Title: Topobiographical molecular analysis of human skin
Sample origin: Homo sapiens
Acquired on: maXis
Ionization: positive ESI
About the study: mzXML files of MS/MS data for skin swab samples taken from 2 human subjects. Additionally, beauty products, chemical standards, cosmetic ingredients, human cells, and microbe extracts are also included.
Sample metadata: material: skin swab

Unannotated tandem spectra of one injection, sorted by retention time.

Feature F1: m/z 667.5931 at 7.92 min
abundant (above 50% of base peak): 145.123
less abundant (10-50%): 146.125, 217.179, 289.238, 290.239, 433.354, 434.349, 649.520, 650.533, 663.488, 664.494, 665.504
low abundance (below 10%): 361.294, 651.526

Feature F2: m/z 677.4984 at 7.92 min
abundant (above 50% of base peak): 337.106, 365.133
less abundant (10-50%): 125.020, 141.115, 217.098, 257.182, 274.065, 282.813, 298.323, 322.152, 338.101, 366.146, 439.198, 454.355

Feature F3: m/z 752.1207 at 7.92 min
abundant (above 50% of base peak): 115.111, 117.093, 173.154
less abundant (10-50%): 115.080, 176.135, 231.193, 233.174, 269.728, 291.222, 298.735, 365.135, 744.060, 750.434, 750.560

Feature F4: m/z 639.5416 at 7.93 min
abundant (above 50% of base peak): 133.086, 177.111
less abundant (10-50%): 141.160, 221.137, 225.258, 233.169, 265.169, 269.287, 283.175, 309.192, 313.307, 357.337, 415.255, 637.455

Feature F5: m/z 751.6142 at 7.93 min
abundant (above 50% of base peak): 115.111, 173.157
less abundant (10-50%): 117.090, 175.131, 233.164, 289.236, 298.725, 299.234, 321.171, 337.106, 738.500, 743.061, 744.058, 749.415

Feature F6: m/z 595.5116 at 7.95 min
abundant (above 50% of base peak): 133.085
less abundant (10-50%): 117.089, 161.117, 177.112, 221.138, 225.253, 265.167, 269.285, 283.177, 313.312, 327.204, 357.336, 371.229, 507.414

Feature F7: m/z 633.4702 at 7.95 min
abundant (above 50% of base peak): 631.469
less abundant (10-50%): 131.081, 133.101, 189.050, 191.092, 208.916, 215.140, 233.910, 277.221, 351.198, 380.217, 431.309, 437.995, 594.115

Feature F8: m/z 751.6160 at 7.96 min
abundant (above 50% of base peak): 173.153
less abundant (10-50%): 99.081, 115.112, 116.115, 117.090, 174.159, 176.140, 231.195, 291.209, 298.732, 337.102, 365.138, 743.067, 744.578

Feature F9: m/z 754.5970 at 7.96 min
abundant (above 50% of base peak): 751.573, 752.073
less abundant (10-50%): 115.110, 173.153, 752.576, 753.079
low abundance (below 10%): 117.092, 174.157, 231.193, 365.135, 743.057, 744.056, 751.969, 752.361

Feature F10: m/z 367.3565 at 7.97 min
abundant (above 50% of base peak): 365.136
low abundance (below 10%): 91.056, 105.068, 109.102, 111.115, 147.114, 157.097, 159.114, 173.129, 232.108, 241.195, 243.095, 248.251, 287.265

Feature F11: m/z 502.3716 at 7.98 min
abundant (above 50% of base peak): 405.359
less abundant (10-50%): 195.124, 235.192, 406.361
low abundance (below 10%): 175.144, 177.113, 212.133, 229.137, 251.185, 289.137, 299.289, 301.228, 365.125, 407.180

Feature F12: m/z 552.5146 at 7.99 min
abundant (above 50% of base peak): 133.087, 507.421, 508.433
less abundant (10-50%): 134.090, 177.110, 221.136, 225.256, 283.173, 313.305, 327.202, 427.337, 463.400, 471.370, 525.447

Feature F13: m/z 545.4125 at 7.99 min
abundant (above 50% of base peak): 110.104, 123.116, 133.101, 157.123, 164.982, 177.121, 206.135, 222.021, 311.290, 447.255, 449.382, 542.236, 543.234, 543.388

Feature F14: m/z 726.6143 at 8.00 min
abundant (above 50% of base peak): 184.113, 365.136, 366.140
less abundant (10-50%): 146.097, 223.133, 229.158, 307.238, 337.095, 351.243, 395.245, 422.302, 428.243, 604.435, 633.310

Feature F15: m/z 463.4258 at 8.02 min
abundant (above 50% of base peak): 133.086, 239.147, 419.372
less abundant (10-50%): 141.162, 151.097, 177.112, 195.122, 221.138, 225.258, 240.148, 269.283, 313.310, 420.375
low abundance (below 10%): 421.376

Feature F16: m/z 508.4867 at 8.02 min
abundant (above 50% of base peak): 427.339
less abundant (10-50%): 428.342, 463.398
low abundance (below 10%): 133.087, 151.094, 214.150, 226.218, 239.148, 245.240, 265.244, 283.173, 429.344, 464.404, 492.361

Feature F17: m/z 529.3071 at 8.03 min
abundant (above 50% of base peak): 142.932, 147.120, 157.103, 240.151, 255.000, 299.148, 425.331, 470.356, 527.349
less abundant (10-50%): 405.355, 450.413, 509.417, 526.455, 527.451

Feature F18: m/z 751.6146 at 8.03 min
abundant (above 50% of base peak): 115.113, 117.089, 173.153
less abundant (10-50%): 115.075, 231.195, 349.250, 369.264, 480.400, 529.273, 603.432, 730.720, 743.060, 743.566, 744.078

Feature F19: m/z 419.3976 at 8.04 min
abundant (above 50% of base peak): 133.086, 195.123
less abundant (10-50%): 111.117, 177.111, 196.127, 313.309
low abundance (below 10%): 97.101, 99.114, 107.070, 127.146, 151.096, 225.254, 357.331, 375.350

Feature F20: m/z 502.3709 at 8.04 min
abundant (above 50% of base peak): 405.357
less abundant (10-50%): 195.121, 406.361, 422.385
low abundance (below 10%): 89.060, 126.061, 130.158, 229.191, 293.215, 299.290, 370.801, 423.393, 485.332, 500.850

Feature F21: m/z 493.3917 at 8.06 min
abundant (above 50% of base peak): 173.154, 484.351
less abundant (10-50%): 115.113, 117.092, 231.195, 243.175, 251.188, 481.872, 482.372, 482.880, 483.377, 484.849, 485.355, 490.383

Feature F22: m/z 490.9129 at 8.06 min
abundant (above 50% of base peak): 481.871, 482.374, 484.350
less abundant (10-50%): 115.111, 117.092, 173.153, 214.154, 231.192, 269.720, 429.279, 482.874, 483.382, 484.850, 485.356

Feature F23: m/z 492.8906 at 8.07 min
abundant (above 50% of base peak): 173.154, 481.871, 482.372, 484.350
less abundant (10-50%): 115.111, 174.155, 214.155, 233.173, 243.176, 482.876, 484.851, 485.353, 490.386, 490.886

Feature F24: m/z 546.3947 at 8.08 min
abundant (above 50% of base peak): 449.384
less abundant (10-50%): 239.149, 450.388, 466.408, 543.391
low abundance (below 10%): 111.114, 117.070, 133.086, 195.120, 269.806, 467.413, 471.373, 533.439, 544.392

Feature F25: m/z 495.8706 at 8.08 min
abundant (above 50% of base peak): 484.349, 492.865, 493.364
less abundant (10-50%): 115.112, 173.154, 214.155, 231.195, 243.176, 272.194, 301.717, 484.849, 485.350, 485.856, 493.867

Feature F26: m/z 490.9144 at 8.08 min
abundant (above 50% of base peak): 173.153, 481.872, 482.372, 484.349, 484.849
less abundant (10-50%): 115.111, 117.090, 185.131, 214.157, 231.195, 243.178, 272.197, 482.871, 485.351

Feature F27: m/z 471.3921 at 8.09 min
abundant (above 50% of base peak): 117.089, 175.132, 233.179
less abundant (10-50%): 115.116, 124.075, 173.149, 176.138, 205.123, 215.124, 231.212, 292.225, 415.344, 425.335, 453.356

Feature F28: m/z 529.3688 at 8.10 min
abundant (above 50% of base peak): 449.383
less abundant (10-50%): 107.073, 133.086, 177.113, 195.123, 211.242, 239.148, 299.299, 450.387
low abundance (below 10%): 215.181, 231.124, 247.131, 253.959, 449.782

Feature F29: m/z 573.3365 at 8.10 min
abundant (above 50% of base peak): 142.940, 337.107, 494.443
less abundant (10-50%): 151.030, 189.094, 212.927, 235.262, 244.117, 300.156, 377.245, 449.392, 485.355, 493.416, 495.436

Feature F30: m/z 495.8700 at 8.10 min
abundant (above 50% of base peak): 484.853, 492.862, 493.361
less abundant (10-50%): 117.088, 173.154, 214.155, 243.176, 272.201, 272.699, 347.286, 484.350, 485.349, 493.863, 494.356

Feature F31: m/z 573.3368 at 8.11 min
abundant (above 50% of base peak): 494.439
less abundant (10-50%): 117.090, 135.118, 142.935, 361.275, 379.043, 425.336, 449.381, 469.349, 495.441, 507.331, 527.989, 537.995, 570.408

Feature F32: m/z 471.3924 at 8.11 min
abundant (above 50% of base peak): 117.091, 175.133
less abundant (10-50%): 108.084, 115.074, 121.012, 149.102, 159.078, 163.113, 173.150, 233.177, 236.967, 331.081, 453.361, 457.378

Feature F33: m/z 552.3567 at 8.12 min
abundant (above 50% of base peak): 471.364
less abundant (10-50%): 472.367, 473.371
low abundance (below 10%): 95.049, 136.099, 155.984, 177.105, 211.129, 295.200, 301.163, 428.362, 450.395, 471.176, 536.992

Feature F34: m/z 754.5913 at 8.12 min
abundant (above 50% of base peak): 751.571, 752.075
less abundant (10-50%): 173.153, 752.576, 753.076
low abundance (below 10%): 115.111, 117.090, 175.133, 231.194, 743.049, 743.556, 744.067, 745.529, 752.986

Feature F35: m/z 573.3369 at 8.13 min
abundant (above 50% of base peak): 494.438
less abundant (10-50%): 142.940, 157.127, 188.141, 207.141, 243.124, 283.177, 425.327, 449.379, 469.352, 493.415, 495.447, 527.996, 570.409

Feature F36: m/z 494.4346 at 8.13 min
abundant (above 50% of base peak): 429.288, 449.379
less abundant (10-50%): 133.092, 139.075, 173.150, 181.128, 185.136, 214.156, 231.188, 232.199, 239.148, 243.175, 272.192, 311.220

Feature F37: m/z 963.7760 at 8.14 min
abundant (above 50% of base peak): 115.111, 173.152, 231.194, 573.301
less abundant (10-50%): 117.091, 173.994, 175.132, 365.294, 507.322, 566.942, 921.987, 945.715, 946.707, 960.714

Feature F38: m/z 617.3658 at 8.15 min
abundant (above 50% of base peak): 239.084, 497.385, 513.385, 538.468, 539.474
less abundant (10-50%): 142.937, 203.163, 283.107, 309.221, 341.196, 494.444, 498.389, 540.497, 554.354

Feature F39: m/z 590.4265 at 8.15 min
abundant (above 50% of base peak): 493.411, 510.437
less abundant (10-50%): 283.174, 365.131, 437.326, 494.413, 511.443, 512.446, 515.390, 587.255
low abundance (below 10%): 127.150, 259.166, 343.318, 549.208

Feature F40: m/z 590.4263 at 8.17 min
abundant (above 50% of base peak): 493.411, 510.438
less abundant (10-50%): 283.173, 494.413, 511.441, 515.384
low abundance (below 10%): 141.115, 165.125, 301.035, 342.276, 379.222, 495.433, 512.442, 569.312

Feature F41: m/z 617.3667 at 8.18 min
abundant (above 50% of base peak): 538.464
less abundant (10-50%): 227.204, 265.104, 283.261, 414.369, 493.347, 493.393, 494.425, 497.380, 513.378, 514.371, 537.432, 539.471, 615.446

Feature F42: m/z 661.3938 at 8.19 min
abundant (above 50% of base peak): 239.087, 541.407, 542.411, 557.399, 650.972
less abundant (10-50%): 173.156, 195.067, 232.126, 283.121, 331.186, 543.416, 583.501, 616.447, 659.481

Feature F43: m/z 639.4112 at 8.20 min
abundant (above 50% of base peak): 559.418
less abundant (10-50%): 515.390, 560.422
low abundance (below 10%): 177.111, 221.148, 315.278, 516.394, 554.457, 555.461, 556.472, 561.423, 628.955, 629.464, 631.425

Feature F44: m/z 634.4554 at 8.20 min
abundant (above 50% of base peak): 554.463
less abundant (10-50%): 537.437, 538.443, 555.466, 556.473, 559.416
low abundance (below 10%): 133.087, 199.170, 221.139, 309.192, 341.273, 551.311, 628.990, 631.449

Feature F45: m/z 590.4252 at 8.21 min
abundant (above 50% of base peak): 493.407, 510.437
less abundant (10-50%): 511.436, 512.445, 515.391
low abundance (below 10%): 117.096, 133.064, 177.113, 231.185, 243.177, 259.175, 283.175, 312.185, 494.415

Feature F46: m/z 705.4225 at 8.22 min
abundant (above 50% of base peak): 365.137, 585.432
less abundant (10-50%): 159.116, 169.963, 195.066, 231.209, 239.084, 366.139, 583.498, 586.437, 587.442, 604.447, 605.451, 626.520

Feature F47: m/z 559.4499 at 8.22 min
abundant (above 50% of base peak): 149.138, 173.158, 189.132, 231.212, 276.159, 359.254, 415.272, 453.301, 476.373, 492.277, 508.849, 511.320, 512.800, 532.236

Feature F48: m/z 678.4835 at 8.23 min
abundant (above 50% of base peak): 598.489, 599.490, 603.445
less abundant (10-50%): 337.102, 365.134, 582.495, 583.501
low abundance (below 10%): 133.087, 209.008, 366.141, 371.225, 559.252, 581.459, 600.495

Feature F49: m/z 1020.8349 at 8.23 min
abundant (above 50% of base peak): 173.155, 231.198, 661.359, 1004.756
less abundant (10-50%): 115.072, 174.159, 193.037, 207.176, 289.234, 309.175, 615.313, 617.318, 1003.733, 1016.639

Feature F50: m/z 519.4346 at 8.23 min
abundant (above 50% of base peak): 510.891, 511.392
less abundant (10-50%): 115.112, 117.088, 173.153, 231.195, 233.176, 269.717, 298.739, 311.294, 327.763, 359.265, 511.895, 513.370

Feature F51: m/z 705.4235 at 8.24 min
abundant (above 50% of base peak): 585.434
less abundant (10-50%): 142.937, 239.087, 365.136, 366.138, 586.439, 601.430, 605.447
low abundance (below 10%): 117.096, 283.116, 310.134, 367.145, 541.416, 625.428

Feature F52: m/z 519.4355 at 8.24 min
abundant (above 50% of base peak): 510.893, 511.394, 513.369
less abundant (10-50%): 115.110, 117.090, 173.152, 175.134, 241.199, 251.189, 269.721, 327.762, 511.897, 512.391, 513.872

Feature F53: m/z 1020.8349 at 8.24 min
abundant (above 50% of base peak): 115.111, 173.154, 231.197, 289.239, 481.359, 1003.740
less abundant (10-50%): 173.122, 185.887, 233.173, 290.238, 366.294, 650.492, 837.135, 1004.750

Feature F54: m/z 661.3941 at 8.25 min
abundant (above 50% of base peak): 541.406
less abundant (10-50%): 133.082, 177.113, 195.059, 239.080, 243.120, 265.097, 337.949, 361.263, 542.414, 581.405, 581.457, 582.498, 658.875

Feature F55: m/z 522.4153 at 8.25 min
abundant (above 50% of base peak): 510.892, 511.395, 513.371, 519.406
less abundant (10-50%): 115.112, 117.091, 173.155, 214.155, 301.216, 511.896, 513.872, 514.372, 519.907, 520.404

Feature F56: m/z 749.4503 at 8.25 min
abundant (above 50% of base peak): 173.151, 629.464
less abundant (10-50%): 115.111, 175.129, 231.194, 243.176, 249.204, 269.717, 298.740, 309.132, 328.265, 405.322, 630.463, 743.558

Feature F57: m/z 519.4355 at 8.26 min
abundant (above 50% of base peak): 510.893, 511.393
less abundant (10-50%): 115.112, 117.090, 173.153, 231.195, 269.720, 298.742, 511.895, 513.370, 513.873
low abundance (below 10%): 233.176, 241.198, 243.176

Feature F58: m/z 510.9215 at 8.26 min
abundant (above 50% of base peak): 173.153, 231.195
less abundant (10-50%): 115.112, 117.089, 214.159, 233.174, 269.719, 289.239, 298.743, 299.238, 327.760, 328.266, 463.364, 509.392

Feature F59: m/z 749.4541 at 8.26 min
abundant (above 50% of base peak): 173.153, 629.461
less abundant (10-50%): 101.095, 115.111, 214.155, 231.197, 233.174, 241.196, 269.720, 270.220, 308.240, 327.762, 630.463, 648.468

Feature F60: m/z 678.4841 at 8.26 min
abundant (above 50% of base peak): 598.488
less abundant (10-50%): 337.101, 365.136, 581.459, 582.456, 599.488, 600.491, 603.443
low abundance (below 10%): 206.144, 297.150, 311.192, 338.112, 366.137, 508.384

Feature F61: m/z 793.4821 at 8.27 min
abundant (above 50% of base peak): 673.486, 674.495
less abundant (10-50%): 243.121, 323.163, 365.136, 670.546, 675.538, 691.471, 691.495, 693.505, 705.388, 706.373, 756.536, 791.596

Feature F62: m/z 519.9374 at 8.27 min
abundant (above 50% of base peak): 510.893, 511.394
less abundant (10-50%): 115.111, 117.090, 173.153, 214.155, 231.195, 243.176, 511.895, 513.369, 513.873
low abundance (below 10%): 269.719, 298.740, 301.218

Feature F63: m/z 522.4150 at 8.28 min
abundant (above 50% of base peak): 173.154, 510.891, 511.395, 513.370, 519.405, 519.907
less abundant (10-50%): 115.111, 214.154, 231.195, 243.175, 511.895, 513.872, 514.373, 520.407

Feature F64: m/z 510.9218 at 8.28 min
abundant (above 50% of base peak): 173.153
less abundant (10-50%): 115.111, 117.090, 175.132, 214.155, 231.196, 233.176, 269.720, 272.196, 289.238, 298.742, 327.760, 347.283, 405.321

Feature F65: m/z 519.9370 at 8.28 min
abundant (above 50% of base peak): 510.893, 511.392
less abundant (10-50%): 115.111, 173.153, 231.197, 243.176, 269.719, 511.895, 513.370, 513.872
low abundance (below 10%): 117.089, 272.198, 298.741, 512.395

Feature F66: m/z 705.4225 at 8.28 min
abundant (above 50% of base peak): 585.436
less abundant (10-50%): 177.052, 195.060, 243.122, 287.139, 299.295, 365.136, 405.289, 541.402, 586.436, 603.426, 604.449, 605.452, 625.492

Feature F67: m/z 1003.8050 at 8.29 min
abundant (above 50% of base peak): 173.153, 231.195
less abundant (10-50%): 115.112, 159.141, 174.156, 175.135, 215.166, 217.177, 245.176, 289.237, 347.278, 906.662, 907.674, 911.631

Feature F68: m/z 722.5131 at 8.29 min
abundant (above 50% of base peak): 642.514
less abundant (10-50%): 165.089, 625.490, 626.518, 643.516, 644.523, 647.468
low abundance (below 10%): 141.110, 157.018, 217.183, 268.159, 381.111, 627.516, 720.007

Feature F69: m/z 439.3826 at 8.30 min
abundant (above 50% of base peak): 95.084, 105.067, 109.101, 129.072, 149.096, 151.111, 177.086, 179.148, 191.174, 195.124, 196.124, 255.215, 284.256, 327.279

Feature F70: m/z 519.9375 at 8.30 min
abundant (above 50% of base peak): 510.892, 511.394
less abundant (10-50%): 115.111, 117.090, 173.153, 231.195, 233.175, 243.176, 269.720, 298.742, 511.896, 513.369, 513.873, 514.375

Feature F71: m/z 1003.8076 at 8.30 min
abundant (above 50% of base peak): 173.153, 231.194
less abundant (10-50%): 115.075, 115.111, 232.198, 289.240, 347.275, 906.665, 907.669, 911.620
low abundance (below 10%): 249.206, 463.357, 481.379, 749.395

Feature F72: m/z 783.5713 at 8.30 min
abundant (above 50% of base peak): 686.543, 691.492
less abundant (10-50%): 133.085, 269.708, 601.269, 687.545, 692.496, 707.467
low abundance (below 10%): 143.104, 203.172, 217.116, 299.234, 781.133, 781.211

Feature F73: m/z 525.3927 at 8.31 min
abundant (above 50% of base peak): 522.386, 522.887
less abundant (10-50%): 115.112, 173.154, 214.156, 272.197, 272.698, 513.370, 513.873, 514.375, 521.882, 523.391
low abundance (below 10%): 174.159, 301.719

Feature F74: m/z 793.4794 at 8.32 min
abundant (above 50% of base peak): 673.485
less abundant (10-50%): 117.094, 345.062, 352.301, 629.463, 670.542, 674.487, 691.492, 692.503, 693.502, 709.459, 715.566, 737.415, 789.551

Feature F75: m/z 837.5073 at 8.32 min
abundant (above 50% of base peak): 717.514
less abundant (10-50%): 199.131, 261.106, 344.896, 365.131, 366.141, 718.520, 719.520, 735.528, 736.525, 737.535, 750.399, 810.566, 833.612

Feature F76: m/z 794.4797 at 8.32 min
abundant (above 50% of base peak): 673.484
less abundant (10-50%): 237.061, 273.164, 319.197, 337.109, 359.265, 459.263, 473.305, 673.436, 674.492, 692.493, 713.520, 790.546, 792.589

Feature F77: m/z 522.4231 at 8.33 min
abundant (above 50% of base peak): 173.153, 510.892, 511.393, 513.370, 513.869, 519.403, 519.907
less abundant (10-50%): 115.111, 117.090, 214.156, 231.194, 269.719, 511.892, 514.369

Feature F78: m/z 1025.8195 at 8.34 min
abundant (above 50% of base peak): 1021.780, 1022.776
less abundant (10-50%): 131.069, 173.152, 177.149, 217.177, 231.194, 283.261, 455.245, 881.482, 963.155, 1020.762, 1023.704, 1023.790

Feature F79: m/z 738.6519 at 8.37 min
abundant (above 50% of base peak): 145.123
less abundant (10-50%): 146.125, 217.181, 289.239, 721.583
low abundance (below 10%): 218.185, 233.177, 290.239, 361.294, 362.299, 433.352, 505.405, 577.471, 722.587

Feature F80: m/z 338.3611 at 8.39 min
abundant (above 50% of base peak): 111.116, 114.089, 125.131, 126.134, 135.120, 137.129, 198.184, 212.202, 237.218, 240.231, 282.278, 283.285, 303.307, 321.322

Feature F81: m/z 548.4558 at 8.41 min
abundant (above 50% of base peak): 539.917
less abundant (10-50%): 115.111, 173.150, 269.720, 270.219, 295.227, 298.744, 327.761, 540.416, 540.919, 541.407, 542.387, 542.889, 543.898

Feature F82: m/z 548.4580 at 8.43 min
abundant (above 50% of base peak): 539.915, 540.413
less abundant (10-50%): 173.155, 174.155, 231.194, 540.918, 542.389, 542.891
low abundance (below 10%): 115.110, 269.720, 289.242, 298.737, 301.212, 541.417

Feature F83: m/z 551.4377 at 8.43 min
abundant (above 50% of base peak): 539.912, 540.413, 548.427, 548.928
less abundant (10-50%): 115.112, 173.152, 231.197, 540.918, 541.419, 542.389, 542.894, 543.393, 549.422, 549.928

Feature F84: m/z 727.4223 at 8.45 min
abundant (above 50% of base peak): 337.104
less abundant (10-50%): 312.293, 338.111, 413.259, 724.533
low abundance (below 10%): 117.096, 165.931, 175.129, 181.085, 339.036, 339.271, 394.787, 621.414, 706.667

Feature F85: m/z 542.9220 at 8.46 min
abundant (above 50% of base peak): 173.153, 539.914, 540.414
less abundant (10-50%): 115.111, 175.133, 214.154, 231.196, 233.173, 269.720, 272.195, 298.741, 299.242, 540.917, 541.416

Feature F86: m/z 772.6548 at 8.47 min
abundant (above 50% of base peak): 97.092, 143.092, 232.183, 269.720, 405.313, 437.816, 755.586, 756.593
less abundant (10-50%): 221.136, 327.750, 343.797, 365.135, 382.115, 385.369

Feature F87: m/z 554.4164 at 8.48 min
abundant (above 50% of base peak): 550.904, 551.406, 551.909
less abundant (10-50%): 173.154, 542.391, 542.890, 543.391, 552.409
low abundance (below 10%): 115.111, 185.135, 214.154, 243.174, 543.892, 552.903

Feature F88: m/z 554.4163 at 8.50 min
abundant (above 50% of base peak): 550.906, 551.406, 551.909
less abundant (10-50%): 173.154, 542.393, 542.891, 543.393, 543.896, 552.408
low abundance (below 10%): 174.158, 214.155, 243.178, 272.197, 552.911

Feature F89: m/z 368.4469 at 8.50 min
abundant (above 50% of base peak): 366.140
less abundant (10-50%): 105.028, 147.113, 268.264, 349.297

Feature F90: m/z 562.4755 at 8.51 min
abundant (above 50% of base peak): 173.149, 558.888, 559.894, 560.369, 560.478
less abundant (10-50%): 269.738, 280.184, 338.118, 348.183, 550.881, 553.311, 554.935, 559.368, 559.986

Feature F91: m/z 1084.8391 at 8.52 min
abundant (above 50% of base peak): 1080.820
less abundant (10-50%): 1064.783, 1079.815, 1081.818, 1082.827
low abundance (below 10%): 115.108, 173.153, 175.131, 231.196, 292.226, 309.241, 337.095, 369.271, 522.421
